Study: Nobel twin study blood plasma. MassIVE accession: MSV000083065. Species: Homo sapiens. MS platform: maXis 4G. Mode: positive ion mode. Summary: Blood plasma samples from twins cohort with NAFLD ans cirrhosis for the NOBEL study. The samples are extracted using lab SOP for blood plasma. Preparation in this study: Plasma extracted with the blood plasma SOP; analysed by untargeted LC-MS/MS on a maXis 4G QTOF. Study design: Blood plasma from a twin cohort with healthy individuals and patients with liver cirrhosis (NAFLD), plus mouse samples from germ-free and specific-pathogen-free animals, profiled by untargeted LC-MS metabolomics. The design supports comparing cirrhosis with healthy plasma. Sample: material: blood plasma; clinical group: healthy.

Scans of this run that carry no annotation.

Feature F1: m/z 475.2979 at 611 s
184.0730 42%, 251.0483 100%, 252.0508 12%, 307.1086 63%, 308.1087 16%, 363.1698 99%, 364.1763 16%, 419.2370 31%, 420.2367 18%, 473.3236 19%

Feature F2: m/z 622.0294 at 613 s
184.0730 11%, 212.9157 4%, 232.9219 5%, 351.9630 4%, 455.9873 6%, 477.9930 5%, 478.3275 4%, 540.0096 15%, 619.4527 4%, 622.0319 100%

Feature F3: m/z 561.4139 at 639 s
124.9994 4%, 184.0751 5%, 281.1784 3%, 337.2342 5%, 339.2520 6%, 340.2482 2%, 558.3849 6%, 559.1301 4%, 559.3871 6%, 561.4136 100%

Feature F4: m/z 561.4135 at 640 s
184.0726 6%, 281.1734 3%, 283.1887 6%, 339.2619 2%, 478.3265 3%, 545.4228 3%, 559.1302 19%, 559.3952 13%, 559.4542 3%, 561.4135 100%

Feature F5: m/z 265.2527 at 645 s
81.0698 9%, 95.0861 12%, 97.1016 9%, 109.1016 7%, 111.1164 11%, 135.1171 11%, 149.1337 8%, 247.2416 17%, 248.2454 8%, 265.2544 100%

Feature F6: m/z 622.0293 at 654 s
184.0719 12%, 245.9344 5%, 267.9413 6%, 289.9410 7%, 475.9853 7%, 477.9920 11%, 540.0112 14%, 558.0109 5%, 618.4656 9%, 622.0280 100%

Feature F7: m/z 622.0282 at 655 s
184.0766 8%, 245.9349 6%, 248.9168 4%, 331.9504 4%, 393.9649 7%, 475.9931 5%, 540.0151 11%, 558.0204 5%, 618.4946 5%, 622.0270 100%

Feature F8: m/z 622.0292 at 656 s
184.0761 7%, 225.9307 4%, 227.9255 5%, 290.9292 4%, 393.9710 4%, 475.9911 4%, 540.0065 12%, 558.0269 4%, 618.4842 4%, 622.0280 100%

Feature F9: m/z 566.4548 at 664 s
104.1072 45%, 105.1100 7%, 125.0000 13%, 184.0729 44%, 283.1860 6%, 339.2491 26%, 549.4461 7%, 563.4283 56%, 564.4323 35%, 566.4537 100%

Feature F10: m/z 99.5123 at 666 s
79.0019 13%, 83.9953 7%, 88.0045 45%, 89.0047 13%, 97.0098 100%, 98.0068 30%

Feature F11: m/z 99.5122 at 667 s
78.9991 10%, 83.9962 10%, 88.0043 74%, 89.0009 18%, 93.0581 9%, 97.0097 100%, 98.0095 11%

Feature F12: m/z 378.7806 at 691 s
81.0693 5%, 86.0974 5%, 95.0855 8%, 104.1072 5%, 124.9989 10%, 184.0730 100%, 185.0781 3%, 343.7428 8%, 350.7532 3%, 378.7781 12%

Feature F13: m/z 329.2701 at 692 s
86.0956 6%, 125.0009 13%, 184.0444 5%, 184.0750 100%, 225.1049 5%, 236.2392 42%, 237.2431 11%, 256.2690 10%, 264.2673 10%, 311.1907 5%

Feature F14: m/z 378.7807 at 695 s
81.0694 6%, 86.0979 4%, 95.0873 12%, 123.1180 6%, 125.0013 8%, 184.0738 100%, 185.0751 13%, 343.7408 11%, 350.7506 11%, 378.7784 16%

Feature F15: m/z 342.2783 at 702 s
83.0866 2%, 85.1015 4%, 86.0956 6%, 125.0017 10%, 184.0741 100%, 185.0767 7%, 239.2422 3%, 256.2640 4%, 262.2526 47%, 263.2609 7%

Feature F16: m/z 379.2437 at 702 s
125.0000 10%, 184.0739 100%, 185.0773 9%, 251.1252 13%, 252.1203 8%, 318.1746 6%, 370.2403 21%, 370.7384 6%, 371.2351 9%, 379.2460 14%

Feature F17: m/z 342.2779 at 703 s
86.0965 7%, 97.1008 3%, 123.1169 2%, 124.9983 11%, 184.0742 100%, 256.2675 3%, 262.2531 67%, 263.2594 15%, 264.2589 3%

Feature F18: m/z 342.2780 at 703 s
86.0965 5%, 95.0844 4%, 97.1051 5%, 124.9984 11%, 184.0731 100%, 185.0752 6%, 192.1766 4%, 256.2596 5%, 262.2532 61%, 263.2538 8%

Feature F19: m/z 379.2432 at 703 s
86.0967 11%, 125.0000 14%, 184.0739 100%, 251.1231 9%, 260.2409 8%, 273.9989 6%, 370.2366 29%, 370.7395 7%, 371.7447 10%, 379.2445 32%

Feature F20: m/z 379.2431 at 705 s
86.0969 8%, 125.0005 5%, 184.0734 100%, 185.0793 6%, 206.1951 4%, 252.1193 6%, 273.9964 7%, 318.1727 6%, 370.2386 12%, 379.2426 17%

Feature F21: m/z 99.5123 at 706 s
78.9987 29%, 88.0036 89%, 89.0030 9%, 97.0096 100%, 98.0082 14%

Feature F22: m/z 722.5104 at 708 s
124.9996 13%, 146.9815 16%, 184.0740 100%, 359.2628 23%, 540.4754 49%, 581.4989 12%, 663.4542 15%, 664.4611 12%, 685.4326 12%, 720.5840 12%

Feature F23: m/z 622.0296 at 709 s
184.0742 12%, 212.9172 8%, 229.9194 6%, 289.9384 7%, 339.2493 8%, 540.0025 10%, 618.4828 16%, 619.4870 59%, 620.4974 13%, 622.0283 100%

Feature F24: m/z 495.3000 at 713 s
104.1070 5%, 125.0009 2%, 166.0628 1%, 184.0739 15%, 185.0763 1%, 199.1734 2%, 236.2389 1%, 349.9127 1%, 493.2523 1%, 495.3002 100%

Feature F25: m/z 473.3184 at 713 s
173.0352 6%, 249.0668 78%, 250.0727 8%, 305.1316 62%, 306.1326 16%, 361.1933 100%, 362.1984 27%, 417.2580 78%, 418.2514 9%, 473.3185 86%

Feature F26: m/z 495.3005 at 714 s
83.0844 3%, 121.1009 3%, 125.0051 4%, 166.9711 3%, 184.0735 36%, 363.1924 3%, 452.2964 3%, 478.3323 5%, 493.3164 3%, 495.3002 100%

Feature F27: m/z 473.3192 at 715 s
173.0326 11%, 184.0715 8%, 249.0671 52%, 305.1310 25%, 306.1302 8%, 361.1956 100%, 362.1966 13%, 417.2581 39%, 418.2673 10%, 473.3223 68%

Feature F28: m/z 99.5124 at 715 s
78.9980 4%, 81.0696 6%, 83.9987 4%, 88.0034 48%, 92.9851 9%, 94.0018 6%, 97.0091 100%, 98.0062 38%

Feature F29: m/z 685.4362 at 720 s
86.0955 3%, 124.9997 5%, 184.0741 89%, 685.4362 100%

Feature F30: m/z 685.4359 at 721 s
86.0965 3%, 124.9992 7%, 184.0737 100%, 185.0780 3%, 685.4363 68%

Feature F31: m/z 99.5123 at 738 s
88.0054 40%, 89.0026 22%, 89.9325 18%, 93.0014 13%, 97.0089 81%, 98.0077 100%

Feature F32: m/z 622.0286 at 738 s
125.9943 5%, 184.0746 9%, 227.9275 9%, 331.9546 7%, 455.9955 5%, 540.0076 8%, 619.4323 6%, 619.4838 25%, 620.4905 8%, 622.0295 100%

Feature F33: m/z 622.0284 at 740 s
184.0739 4%, 243.9481 4%, 245.9356 6%, 334.9360 5%, 339.2503 4%, 415.9666 4%, 540.0117 5%, 619.4911 14%, 620.4916 8%, 622.0301 100%

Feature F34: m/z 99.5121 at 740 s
78.9999 10%, 84.9454 10%, 88.0058 35%, 93.0582 10%, 97.0095 100%, 97.9992 10%

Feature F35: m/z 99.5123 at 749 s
78.9994 33%, 83.9993 19%, 88.0042 24%, 97.0103 100%, 98.0073 46%

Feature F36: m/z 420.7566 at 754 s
86.0978 34%, 95.0879 30%, 124.9981 41%, 179.0100 33%, 184.0755 100%, 185.0092 50%, 203.0267 28%, 337.1714 58%, 338.1589 27%, 420.7571 29%

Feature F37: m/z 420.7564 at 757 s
86.0960 20%, 159.0143 18%, 184.0718 100%, 227.0570 19%, 235.0652 13%, 308.1295 16%, 337.1663 36%, 378.7227 14%, 401.2239 16%, 420.7604 29%

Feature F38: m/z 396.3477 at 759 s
126.0906 8%, 144.1012 11%, 154.0890 11%, 182.1564 10%, 184.0760 29%, 186.0746 10%, 207.1029 8%, 212.1676 12%, 228.1614 11%, 396.3472 100%

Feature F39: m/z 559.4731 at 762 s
93.0712 9%, 115.0773 7%, 123.0455 8%, 123.1156 10%, 163.1482 8%, 275.1981 7%, 357.3186 7%, 541.4637 9%, 545.4966 10%, 559.4669 100%

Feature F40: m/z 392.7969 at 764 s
137.1407 6%, 163.1557 6%, 173.1367 6%, 184.0734 100%, 185.0785 11%, 261.2278 7%, 262.2455 9%, 357.7603 7%, 365.2665 7%, 392.7987 15%

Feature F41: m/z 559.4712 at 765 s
81.0666 7%, 123.1100 9%, 149.1333 6%, 161.1335 6%, 261.2537 6%, 315.1768 8%, 541.4536 8%, 543.4770 6%, 557.4425 8%, 559.4748 100%

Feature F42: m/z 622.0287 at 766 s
267.9419 3%, 269.9352 3%, 321.2787 14%, 331.9554 4%, 393.9739 3%, 455.9879 3%, 475.9956 3%, 477.9858 4%, 540.0095 9%, 622.0295 100%

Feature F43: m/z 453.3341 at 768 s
184.0736 54%, 185.0643 7%, 187.0388 42%, 319.1423 8%, 366.2025 9%, 421.2554 20%, 421.7560 30%, 422.2527 12%, 422.7483 8%, 453.3363 100%

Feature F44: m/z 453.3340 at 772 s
124.9985 13%, 184.0726 57%, 185.0772 9%, 187.0373 42%, 188.0373 24%, 337.1410 17%, 388.1255 9%, 421.2650 23%, 421.7535 12%, 453.3354 100%

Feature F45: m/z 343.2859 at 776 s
159.0504 13%, 184.0744 100%, 186.0828 14%, 227.0912 13%, 250.2494 12%, 256.1687 12%, 263.2433 14%, 264.2708 38%, 265.2737 15%, 315.7618 12%

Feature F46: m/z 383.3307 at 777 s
123.1161 8%, 149.1325 5%, 161.0796 6%, 173.0936 6%, 177.1278 6%, 184.0756 8%, 221.2367 5%, 247.2367 9%, 381.1918 8%, 383.3304 100%

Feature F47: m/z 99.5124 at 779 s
78.9982 25%, 79.9972 9%, 88.0063 23%, 97.0091 100%, 98.0074 12%

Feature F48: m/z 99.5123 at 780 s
79.9976 14%, 88.0035 34%, 93.0003 10%, 97.0094 100%, 98.0048 16%

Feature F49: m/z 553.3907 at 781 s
111.0447 3%, 184.0731 4%, 279.2298 3%, 298.3471 3%, 313.1413 3%, 313.1825 28%, 550.6298 8%, 551.3781 3%, 551.6409 7%, 553.3940 100%

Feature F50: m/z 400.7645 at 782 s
184.0737 100%, 293.1517 11%, 294.1599 17%, 371.2464 17%, 372.2412 11%, 380.2541 36%, 381.7520 13%, 389.2568 47%, 389.7588 15%, 399.2000 10%

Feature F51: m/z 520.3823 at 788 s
104.1075 14%, 123.0791 11%, 184.0744 30%, 193.0589 16%, 221.0522 33%, 222.0573 17%, 236.0717 49%, 299.0663 12%, 502.3696 39%, 520.3839 100%

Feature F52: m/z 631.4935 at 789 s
147.0169 2%, 149.1248 2%, 185.0228 2%, 279.1154 2%, 313.2723 3%, 411.7626 3%, 545.3748 2%, 616.6188 4%, 629.5429 3%, 631.4921 100%

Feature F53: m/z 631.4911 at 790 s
101.0692 4%, 123.0418 4%, 142.0840 4%, 179.0133 3%, 197.0803 5%, 322.2404 4%, 369.3354 4%, 628.5212 4%, 629.5283 6%, 631.4925 100%

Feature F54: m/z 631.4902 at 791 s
184.0731 14%, 203.1843 11%, 224.1799 10%, 277.2087 9%, 375.2540 15%, 603.4179 9%, 628.4659 13%, 629.3181 8%, 629.5566 9%, 631.4910 100%

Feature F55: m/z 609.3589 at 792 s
132.0704 3%, 155.0323 3%, 184.0769 3%, 193.0826 7%, 211.0235 3%, 255.1184 3%, 308.2828 3%, 571.5378 5%, 606.3583 3%, 609.3615 100%

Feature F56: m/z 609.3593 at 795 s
107.0855 4%, 115.0772 4%, 123.0783 4%, 135.1165 3%, 259.1559 3%, 337.1641 4%, 589.5695 3%, 606.5268 3%, 607.4235 3%, 609.3619 100%

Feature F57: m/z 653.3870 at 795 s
137.1016 4%, 184.0722 9%, 227.0332 5%, 243.2044 5%, 287.1137 7%, 339.2863 5%, 394.1819 4%, 589.5145 3%, 639.5004 3%, 653.3856 100%

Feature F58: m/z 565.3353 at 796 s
309.2765 4%, 309.3257 5%, 310.3176 14%, 311.3162 6%, 562.3552 4%, 562.4834 14%, 563.3235 4%, 563.4780 5%, 563.5286 4%, 565.3345 100%

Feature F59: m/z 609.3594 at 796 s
99.1163 3%, 277.2125 3%, 282.2772 3%, 351.2654 3%, 379.1404 3%, 501.4625 3%, 589.4910 7%, 590.4891 4%, 607.2972 3%, 609.3628 100%

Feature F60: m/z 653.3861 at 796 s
109.1010 3%, 155.0321 4%, 184.0743 4%, 282.0943 3%, 338.3553 4%, 366.1525 3%, 407.2757 3%, 605.3685 4%, 650.4137 3%, 653.3854 100%

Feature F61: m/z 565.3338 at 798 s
149.0921 5%, 243.0879 6%, 255.1146 4%, 282.2733 11%, 310.3059 6%, 311.3112 10%, 327.3315 5%, 562.4948 10%, 563.4883 5%, 565.3348 100%

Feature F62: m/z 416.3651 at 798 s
122.0738 2%, 150.0678 12%, 151.0752 51%, 152.0805 7%, 164.0813 2%, 176.0825 1%, 177.0923 2%, 191.1057 8%, 192.1108 2%, 416.3653 100%

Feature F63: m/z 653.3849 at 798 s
85.1007 6%, 173.0803 4%, 184.0691 5%, 207.1488 4%, 294.1947 4%, 383.1794 5%, 650.4420 5%, 651.3143 5%, 651.4834 4%, 653.3856 100%

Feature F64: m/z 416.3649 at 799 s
137.0638 2%, 150.0690 20%, 151.0754 52%, 152.0802 10%, 153.0913 2%, 163.0755 2%, 164.0830 2%, 177.0904 3%, 191.1071 11%, 416.3652 100%

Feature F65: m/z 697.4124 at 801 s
124.9993 13%, 184.0735 100%, 697.4113 12%

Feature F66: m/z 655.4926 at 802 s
109.1031 4%, 169.0184 3%, 184.0708 4%, 317.2021 8%, 373.2333 3%, 487.4174 3%, 619.3930 4%, 653.3883 100%, 653.4767 4%, 655.4881 92%

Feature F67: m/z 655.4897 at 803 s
121.0611 3%, 123.0384 4%, 317.2035 16%, 340.2970 3%, 370.2158 3%, 373.2486 4%, 379.3013 3%, 653.3878 94%, 653.4808 5%, 655.4912 100%

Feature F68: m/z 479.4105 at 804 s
97.1001 14%, 127.0766 16%, 141.0904 19%, 143.0700 100%, 144.0738 12%, 153.0926 14%, 169.0844 34%, 201.1133 44%, 477.2822 23%, 479.4108 23%

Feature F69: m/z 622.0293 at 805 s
212.9153 5%, 227.9259 3%, 245.9373 5%, 289.9424 5%, 290.9237 4%, 393.9675 4%, 477.9907 5%, 540.0043 15%, 558.0175 3%, 622.0308 100%

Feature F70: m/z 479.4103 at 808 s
109.0985 11%, 111.1197 9%, 125.1322 8%, 132.1070 10%, 141.0929 12%, 143.0723 24%, 169.0856 8%, 201.1141 34%, 271.1151 8%, 477.2892 100%

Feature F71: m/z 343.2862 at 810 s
86.0970 19%, 121.1054 14%, 184.0747 100%, 185.0770 19%, 236.2226 11%, 264.2688 24%, 265.2719 32%, 279.9086 17%, 280.9009 14%, 341.1627 34%

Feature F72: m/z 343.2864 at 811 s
85.0990 18%, 86.0979 18%, 94.0716 10%, 99.0483 23%, 184.0751 100%, 196.0866 12%, 236.2335 18%, 256.2647 19%, 264.2678 100%, 341.1550 14%

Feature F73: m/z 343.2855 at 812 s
86.0968 13%, 124.9996 9%, 184.0733 100%, 185.0753 14%, 237.1390 8%, 264.2681 59%, 265.2727 14%, 341.1592 15%, 341.2488 10%, 343.2846 15%

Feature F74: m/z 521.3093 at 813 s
155.0334 4%, 167.0546 7%, 184.0727 9%, 250.2531 8%, 299.0629 15%, 301.0598 5%, 326.9673 4%, 344.9808 6%, 504.1116 4%, 521.3085 100%

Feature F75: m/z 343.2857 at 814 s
125.0003 23%, 139.1182 9%, 184.0707 100%, 185.0766 13%, 239.2353 11%, 255.1204 10%, 264.2689 50%, 265.2730 15%, 341.1607 10%, 341.2166 10%

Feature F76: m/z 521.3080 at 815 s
104.1080 4%, 150.0451 4%, 184.0712 18%, 207.0328 5%, 299.0631 15%, 301.0648 5%, 338.1882 5%, 415.0417 4%, 519.3666 4%, 521.3081 100%

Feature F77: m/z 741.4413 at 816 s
86.0961 6%, 124.9998 9%, 139.0378 4%, 155.0373 4%, 184.0739 100%, 185.0762 6%, 299.0599 7%, 355.0774 6%, 599.4987 5%, 741.4416 75%

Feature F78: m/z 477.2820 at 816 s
83.0893 5%, 111.1203 6%, 125.0220 6%, 161.0970 6%, 251.0507 9%, 267.1272 5%, 411.4054 6%, 419.2317 6%, 475.1979 5%, 477.2835 100%

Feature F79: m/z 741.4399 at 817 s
124.9981 11%, 184.0746 100%, 185.0773 4%, 225.0447 4%, 315.1768 5%, 371.1034 4%, 503.1058 8%, 695.4346 4%, 737.4870 4%, 741.4390 71%

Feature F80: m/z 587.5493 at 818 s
123.0839 3%, 177.1390 3%, 184.0743 3%, 377.6548 3%, 441.3281 2%, 551.4848 2%, 575.8002 2%, 585.3683 2%, 585.4723 6%, 587.5477 100%

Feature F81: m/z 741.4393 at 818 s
124.9983 6%, 155.0328 3%, 184.0091 3%, 184.0735 100%, 185.0793 3%, 285.0095 4%, 599.5101 6%, 600.5106 3%, 738.5456 4%, 741.4380 81%

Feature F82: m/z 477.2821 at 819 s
137.0594 5%, 225.0449 5%, 225.1502 5%, 251.0470 5%, 283.9963 5%, 307.1017 5%, 311.1974 5%, 363.1707 11%, 385.2031 5%, 477.2830 100%

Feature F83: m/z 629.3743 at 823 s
159.1181 4%, 163.0749 4%, 177.1146 5%, 239.0924 4%, 245.0480 4%, 310.1257 4%, 445.2032 4%, 626.3345 5%, 627.3383 11%, 629.3745 100%

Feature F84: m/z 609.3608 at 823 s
327.0775 11%, 383.1392 6%, 439.2045 20%, 495.2658 27%, 551.3290 22%, 552.3307 6%, 565.5675 6%, 607.3920 21%, 607.5985 6%, 609.3612 100%

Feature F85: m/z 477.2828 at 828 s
83.0883 5%, 85.1039 5%, 96.0608 6%, 184.0714 5%, 203.1103 5%, 209.0840 5%, 291.1955 5%, 293.1748 5%, 475.2300 6%, 477.2840 100%

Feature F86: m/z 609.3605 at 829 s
266.2878 3%, 267.2891 3%, 271.1509 3%, 283.2956 2%, 310.3125 5%, 311.1389 3%, 359.1700 2%, 377.1963 3%, 551.4119 3%, 609.3619 100%

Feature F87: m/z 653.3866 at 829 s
409.2297 2%, 452.3685 3%, 586.4524 4%, 593.3792 2%, 608.4185 5%, 609.4245 10%, 610.4250 5%, 650.3696 3%, 651.5285 3%, 653.3891 100%

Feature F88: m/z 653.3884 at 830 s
117.0690 3%, 139.0707 2%, 165.0907 4%, 250.0631 3%, 393.2383 4%, 420.3334 2%, 565.5572 3%, 608.4283 4%, 609.4243 19%, 653.3880 100%

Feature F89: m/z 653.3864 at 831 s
131.0515 3%, 199.0589 3%, 263.1638 2%, 264.2683 3%, 586.4374 4%, 607.3210 3%, 608.4117 4%, 609.4254 17%, 610.4261 7%, 653.3885 100%

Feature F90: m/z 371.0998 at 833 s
123.0439 28%, 152.1599 22%, 165.0871 23%, 253.1684 22%, 285.0091 22%, 299.0638 42%, 355.0712 100%, 369.1606 21%, 369.1892 41%, 369.3540 46%

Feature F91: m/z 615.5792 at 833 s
237.1039 10%, 245.9441 9%, 297.1260 10%, 301.0198 9%, 315.0586 10%, 333.0590 13%, 521.2268 16%, 595.5217 10%, 613.4364 12%, 615.5770 100%

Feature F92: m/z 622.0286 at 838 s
243.9381 4%, 269.9361 3%, 291.0773 3%, 455.1963 3%, 455.9901 3%, 477.9916 4%, 540.0104 9%, 567.3256 4%, 619.4100 6%, 622.0303 100%

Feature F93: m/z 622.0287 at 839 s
125.9916 5%, 212.9109 5%, 227.9248 12%, 245.9370 4%, 343.0734 5%, 455.2051 4%, 540.0074 7%, 558.0050 4%, 619.4089 6%, 622.0294 100%

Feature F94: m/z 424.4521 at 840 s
97.1033 11%, 125.0370 5%, 165.0876 6%, 184.0730 10%, 195.1040 6%, 284.2952 7%, 341.1998 6%, 381.2341 6%, 422.2580 6%, 424.4512 100%

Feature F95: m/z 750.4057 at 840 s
147.1216 10%, 175.1341 11%, 184.0734 100%, 653.3118 13%, 693.3444 28%, 709.3798 90%, 710.3798 42%, 711.3821 54%, 712.3807 24%, 747.5784 13%

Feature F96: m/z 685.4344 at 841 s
184.0699 31%, 233.1862 11%, 350.3784 10%, 369.3569 22%, 370.3506 12%, 438.3481 9%, 555.3220 9%, 683.5173 9%, 683.5662 16%, 685.4393 100%

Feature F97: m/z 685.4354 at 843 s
123.0416 11%, 184.0740 49%, 196.1010 9%, 369.3535 10%, 682.4330 10%, 682.4756 12%, 683.3630 12%, 683.4015 12%, 683.5517 11%, 685.4341 100%

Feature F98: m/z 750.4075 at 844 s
184.0739 47%, 331.1429 8%, 387.2107 8%, 471.1482 10%, 693.3488 13%, 695.3478 9%, 709.3826 100%, 710.3859 52%, 711.3788 48%, 712.3817 23%

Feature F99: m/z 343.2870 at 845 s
97.0996 15%, 106.9507 14%, 123.1148 13%, 181.0532 13%, 184.0732 100%, 185.0828 13%, 204.8696 12%, 249.1027 13%, 249.8950 12%, 264.2681 78%

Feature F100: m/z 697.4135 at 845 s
86.0971 5%, 124.9994 14%, 184.0737 100%, 697.4142 34%

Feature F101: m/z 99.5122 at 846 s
88.0043 100%, 97.0098 85%, 98.0046 17%

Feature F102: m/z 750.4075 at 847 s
125.0007 8%, 184.0740 64%, 331.1471 11%, 693.3423 16%, 695.3526 11%, 709.3777 100%, 710.3880 41%, 711.3809 53%, 712.3760 23%, 748.5902 8%

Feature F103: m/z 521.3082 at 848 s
118.0885 2%, 184.0555 3%, 184.0731 4%, 207.0348 4%, 225.0350 4%, 299.0583 10%, 359.0285 3%, 519.2750 5%, 519.3999 3%, 521.3102 100%

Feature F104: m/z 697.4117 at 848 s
86.0960 2%, 104.1094 3%, 124.9987 12%, 184.0737 100%, 199.0562 2%, 697.4133 42%

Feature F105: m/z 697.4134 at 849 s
86.0970 3%, 124.9998 10%, 184.0738 100%, 697.4135 43%

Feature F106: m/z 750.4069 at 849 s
124.9990 11%, 184.0739 65%, 185.0781 7%, 693.3464 13%, 709.3787 100%, 710.3848 30%, 711.3768 38%, 712.3810 21%, 746.5742 10%, 747.5757 7%

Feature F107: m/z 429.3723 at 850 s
123.0816 11%, 163.1152 24%, 165.0911 77%, 165.1161 7%, 177.0882 9%, 191.1069 14%, 205.1233 12%, 247.1723 9%, 427.2985 19%, 429.3761 100%

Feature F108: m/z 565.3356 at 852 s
209.1210 2%, 281.3028 2%, 282.2790 7%, 283.2833 2%, 299.3023 4%, 309.3233 4%, 310.3104 6%, 534.3348 2%, 563.3483 2%, 565.3362 100%

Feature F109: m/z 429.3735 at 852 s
149.0981 15%, 165.0908 48%, 166.0965 20%, 167.0694 9%, 191.1098 13%, 205.1323 10%, 219.1393 14%, 427.1988 17%, 427.3013 27%, 429.3763 100%

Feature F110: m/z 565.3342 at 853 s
237.1068 3%, 282.2779 13%, 299.3057 3%, 310.3121 18%, 311.3120 6%, 327.3458 4%, 563.2768 3%, 563.3288 3%, 563.3746 3%, 565.3353 100%

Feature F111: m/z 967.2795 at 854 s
147.0684 25%, 223.0620 28%, 225.0401 29%, 285.0069 39%, 299.0652 23%, 355.0713 100%, 359.0271 40%, 371.1036 59%, 429.0872 65%, 802.5518 24%

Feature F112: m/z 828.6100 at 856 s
125.0002 7%, 146.9833 4%, 184.0736 100%, 185.0779 6%, 808.5856 14%, 809.5905 9%, 810.5995 14%, 811.6042 5%, 826.6015 5%, 828.6073 4%

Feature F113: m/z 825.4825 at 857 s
86.0971 5%, 124.9994 6%, 184.0736 100%, 185.0752 6%, 808.5869 21%, 809.5881 11%, 810.6018 20%, 811.6060 7%, 822.5659 2%, 825.4808 3%

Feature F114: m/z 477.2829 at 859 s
80.9467 3%, 86.0953 3%, 100.1136 3%, 157.0949 3%, 247.2445 3%, 323.1562 4%, 350.1656 4%, 359.1673 3%, 387.2433 4%, 477.2836 100%

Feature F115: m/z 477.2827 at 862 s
109.1015 5%, 119.9568 6%, 137.0549 8%, 165.0878 5%, 267.1185 5%, 308.9396 7%, 363.1726 5%, 388.2704 5%, 475.2158 5%, 477.2820 100%

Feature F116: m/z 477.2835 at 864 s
80.9449 6%, 90.9804 3%, 184.0732 3%, 226.0916 4%, 307.2172 3%, 333.1981 3%, 342.1972 3%, 363.1807 7%, 475.2289 3%, 477.2835 100%

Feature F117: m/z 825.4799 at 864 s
86.0963 3%, 124.9995 7%, 184.0737 100%, 185.0760 5%, 305.9787 3%, 808.5853 12%, 809.5891 4%, 810.6036 12%, 811.5919 3%, 822.5793 2%

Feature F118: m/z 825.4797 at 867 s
86.0966 4%, 125.0007 7%, 184.0733 100%, 185.0763 3%, 305.9780 4%, 808.5848 12%, 809.5800 4%, 810.6057 15%, 811.5956 3%
